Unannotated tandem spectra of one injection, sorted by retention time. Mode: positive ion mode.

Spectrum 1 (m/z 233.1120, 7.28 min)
215.1047/100.0%
191.1915/15.7%
197.1617/15.5%
177.1214/12.1%
135.1350/11.7%
145.1252/8.0%
172.9951/7.5%
163.1295/6.8%
187.1065/6.3%
175.1109/5.9%
151.1972/5.9%
95.0888/5.7%
111.0979/4.5%
161.1091/4.0%
159.0954/3.8%
129.1325/3.4%
170.2138/3.1%

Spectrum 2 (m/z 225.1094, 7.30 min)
207.1101/100.0%
189.1920/34.3%
153.1074/17.7%
179.1651/13.5%
197.1945/11.8%
55.0797/9.6%
165.1214/9.3%
208.8958/9.1%
109.1105/8.4%
133.1385/8.0%
105.0594/6.8%
135.0274/6.3%
125.0759/6.1%
183.1389/5.6%
123.1637/5.5%
169.2072/5.3%
137.0407/5.2%
182.1593/4.9%

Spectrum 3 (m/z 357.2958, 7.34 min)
316.8538/100.0%
115.0374/33.8%
267.9642/31.0%
326.8493/21.9%
227.9221/10.9%
315.1433/5.9%
317.8541/4.9%
287.0018/4.5%
185.0092/3.7%
237.9176/3.6%
297.1312/3.5%
105.0325/3.2%

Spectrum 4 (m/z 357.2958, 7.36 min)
245.0625/100.0%
114.9789/39.4%
227.1860/21.3%
132.9485/20.4%
339.1400/19.1%
113.1245/11.1%
297.0802/7.5%
340.2585/6.2%
341.0572/3.3%

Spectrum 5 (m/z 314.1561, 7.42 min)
297.0772/100.0%
225.1064/61.7%
296.2143/61.3%
268.0333/13.1%
230.1642/12.9%
206.0078/9.9%
255.0363/7.5%
249.8183/7.0%
223.2401/5.9%
256.1252/5.8%
210.1081/4.6%
242.0760/4.5%
272.1487/4.4%
216.0638/4.1%
257.1428/3.7%
269.7760/3.6%
217.0872/3.4%

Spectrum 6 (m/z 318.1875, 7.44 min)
301.2142/100.0%
300.1388/20.8%
113.1401/17.1%
274.0927/4.8%
272.2245/4.5%
262.1944/4.3%
208.9862/4.0%
233.0092/3.9%
202.0914/3.2%

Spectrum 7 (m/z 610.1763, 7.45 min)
355.0652/100.0%
221.0811/28.2%
285.0059/25.7%
299.0577/18.2%
281.0473/15.5%
149.0429/15.4%
400.9798/11.0%
239.0916/10.6%
415.0308/8.6%
418.9885/6.5%
344.9711/4.3%
167.0529/4.0%
266.9955/3.8%

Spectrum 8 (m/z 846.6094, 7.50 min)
661.7536/100.0%
564.3920/15.3%
759.5748/15.1%
661.1515/7.5%
562.3215/7.0%
828.5178/5.2%
679.6047/3.0%

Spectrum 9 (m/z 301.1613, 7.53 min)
240.2288/100.0%
229.9200/26.5%
283.0758/17.1%
227.9220/15.9%
284.0818/15.1%
278.8099/10.1%
191.0445/9.5%
288.8040/7.8%
239.9161/7.7%
255.1708/7.0%
255.2061/6.4%
283.1643/5.9%
155.8340/5.2%
138.1749/4.3%
175.9136/3.9%

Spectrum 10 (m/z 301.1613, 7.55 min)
283.2453/100.0%
240.2350/78.0%
244.9879/28.8%
201.0443/23.2%
240.9377/18.5%
215.1083/12.8%
227.0344/12.5%
231.0690/10.1%
260.2654/9.9%
239.1941/9.6%
294.1925/8.6%
195.1570/8.2%
256.9831/7.7%
255.1793/7.4%
214.1985/7.3%
171.1137/7.2%
267.2791/6.3%
137.0182/5.9%

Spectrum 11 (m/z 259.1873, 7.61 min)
241.2224/100.0%
203.0412/94.4%
227.1719/51.2%
147.0839/44.5%
242.1038/41.5%
129.0707/24.6%
231.2080/16.7%
215.1141/15.5%
218.0036/13.9%
215.9217/12.9%
213.1941/12.5%
198.9601/11.9%
161.1973/9.5%
217.2213/8.1%
127.1414/7.1%
243.1734/7.1%
137.0778/4.6%
105.0842/4.4%

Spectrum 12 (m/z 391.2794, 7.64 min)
279.1001/100.0%
148.9441/93.8%
113.0871/29.4%
261.0256/24.4%
166.9695/17.9%
71.1057/6.0%
373.1837/5.2%

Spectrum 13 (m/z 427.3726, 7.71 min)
111.0426/100.0%
101.0584/60.4%
129.0529/37.1%
318.8497/4.0%
147.0633/3.4%

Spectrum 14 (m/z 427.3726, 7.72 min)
269.1874/100.0%
287.1761/24.5%
128.9948/12.5%
409.3012/7.6%
367.1433/3.9%
410.3352/3.5%
111.0748/3.3%

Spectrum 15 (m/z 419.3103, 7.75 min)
275.0860/100.0%
293.1051/46.4%
127.0946/43.9%
401.1656/17.3%
358.8468/7.6%
402.0987/7.6%
148.9577/7.5%
297.2010/6.2%
359.8092/5.8%
391.8155/4.2%
289.1859/4.2%
301.2085/3.8%
384.3812/3.6%

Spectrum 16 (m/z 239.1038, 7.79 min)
221.1056/100.0%
161.0072/66.2%
105.0928/23.3%
133.0115/16.1%
193.1292/15.2%
203.0602/9.1%
211.1748/7.8%
195.1192/5.1%
183.1703/4.6%
177.1157/4.3%
197.0428/3.4%

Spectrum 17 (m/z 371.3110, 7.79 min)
195.0334/100.0%
111.0427/43.8%
129.0529/39.6%
268.2600/31.4%
116.9665/22.5%
101.0586/20.1%
269.1267/13.8%
361.9576/8.2%
310.9931/7.0%
147.0631/6.6%
138.9908/5.9%
268.9468/5.8%
285.0045/5.6%
329.0040/5.0%

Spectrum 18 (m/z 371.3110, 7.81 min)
259.1149/100.0%
241.1171/29.6%
128.9764/22.1%
146.9974/20.6%
355.0478/15.5%
268.2293/14.8%
329.0389/9.8%
353.1492/8.4%
269.1453/4.7%
110.9850/3.4%
271.0114/3.0%

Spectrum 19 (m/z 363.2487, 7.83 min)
247.0766/100.0%
345.1435/25.7%
99.1273/21.9%
265.1470/19.6%
149.0610/15.3%
303.1523/8.7%
317.2808/6.3%
346.0411/5.2%
280.9415/4.9%
319.1448/4.8%
246.0829/4.6%
321.6761/4.6%
279.0112/4.1%
301.0017/3.2%

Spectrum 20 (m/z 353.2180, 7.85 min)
335.1538/100.0%
162.0378/85.7%
244.1341/28.8%
336.2414/5.5%
322.2931/5.4%

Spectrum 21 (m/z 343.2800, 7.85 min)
240.2287/100.0%
265.9377/42.4%
105.0321/35.9%
320.8495/34.1%
287.0640/32.6%
229.9206/32.0%
138.9902/23.8%
227.0430/20.6%
316.0926/13.7%
121.0270/12.7%
120.9803/12.6%
285.0893/12.0%
283.1061/11.7%
207.0288/11.0%
316.8514/8.7%
303.1458/8.4%
176.9685/8.2%
264.0059/8.2%

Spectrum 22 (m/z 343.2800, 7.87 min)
240.2419/100.0%
243.0833/75.8%
231.1471/70.4%
325.1489/69.2%
119.0188/36.2%
287.0907/31.7%
285.1397/20.7%
299.1061/20.1%
283.1647/19.8%
326.2703/14.6%
297.1242/14.5%
313.8846/11.8%
221.2234/10.4%
313.0646/10.3%
258.9997/10.3%
300.0982/9.8%
301.8113/9.6%
279.9866/8.8%

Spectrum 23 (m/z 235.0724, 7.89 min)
217.1635/100.0%
193.0715/80.9%
175.2066/13.1%
105.0809/9.9%
191.0939/9.6%
199.2367/8.9%
194.2068/8.4%
123.1405/6.9%
163.1662/6.9%
121.0564/6.6%
207.1075/6.3%
179.1644/5.9%
177.0835/5.4%
139.1516/5.3%
159.1266/4.7%
218.1576/3.3%

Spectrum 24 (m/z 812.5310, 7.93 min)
725.4728/100.0%
207.9025/93.3%
605.5634/87.7%
627.5246/68.8%
714.6486/42.1%
645.6452/9.4%
628.6093/5.2%
794.5931/4.5%
454.0886/3.3%
528.6691/3.3%
795.8254/3.2%

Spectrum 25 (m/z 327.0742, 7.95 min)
250.9193/100.0%
309.2064/26.2%
174.9902/11.1%
267.0476/7.1%
310.0915/4.6%
281.1914/3.9%
207.0655/3.9%
253.1918/3.5%

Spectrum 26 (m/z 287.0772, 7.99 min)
176.9959/100.0%
269.1714/43.7%
231.1325/14.8%
270.1764/12.5%
259.1974/7.0%
226.2551/6.6%
187.0893/6.1%
189.1386/5.7%
245.2622/4.6%
241.2033/4.2%
224.9980/3.6%

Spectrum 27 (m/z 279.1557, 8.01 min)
204.9428/100.0%
261.1744/60.4%
148.9782/29.5%
243.2679/12.9%
251.1581/9.6%
221.1227/8.1%
247.1324/6.9%
219.1485/6.1%
167.0706/5.9%
262.1097/4.7%
179.0689/4.5%
201.0938/3.9%
157.0986/3.7%
183.1404/3.4%
244.2977/3.2%

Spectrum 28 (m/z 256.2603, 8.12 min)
238.1711/100.0%
239.2088/59.2%
159.1458/14.3%
161.0878/12.6%
220.0742/12.3%
240.0750/10.0%
203.2032/8.0%
214.8655/7.7%
193.1647/6.9%
211.1784/6.1%
195.1370/5.7%
214.1480/3.9%
183.1936/3.8%
215.9891/3.6%
127.1718/3.4%
191.0387/3.2%
204.2349/3.1%

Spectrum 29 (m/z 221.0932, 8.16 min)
203.1847/100.0%
204.2373/22.5%
193.1917/19.7%
163.0649/12.2%
133.0384/9.5%
180.0364/9.3%
175.2130/9.1%
137.1414/7.7%
164.8637/6.3%
151.1494/4.8%
145.1375/3.7%

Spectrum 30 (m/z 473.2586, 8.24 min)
455.1259/100.0%
412.8853/35.6%
429.1630/25.1%
413.9477/25.1%
415.2740/23.4%
452.0201/18.6%
456.1534/17.3%
409.9427/15.6%
417.2296/14.7%
445.9055/14.4%
387.6942/13.2%
443.0758/12.6%
349.2020/9.8%
385.1105/8.7%
401.2793/8.6%
339.3775/8.4%
425.4062/7.9%
437.1000/7.7%

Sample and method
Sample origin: Homo sapiens
Instrument: LTQ Orbitrap Velos
Study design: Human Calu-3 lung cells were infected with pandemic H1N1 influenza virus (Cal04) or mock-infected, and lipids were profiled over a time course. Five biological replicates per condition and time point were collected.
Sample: strain: Calu-3; method: lipidomics LC-MS/MS, positive mode, C18 column, LTQ Orbitrap Velos; extract: MPLEx chloroform/methanol, organic phase (lipids); treatment: mock infection; time: 48 h; material: cultured lung cells, lipid extract
Data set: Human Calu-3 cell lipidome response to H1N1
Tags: omics, lipidomics, H7N9
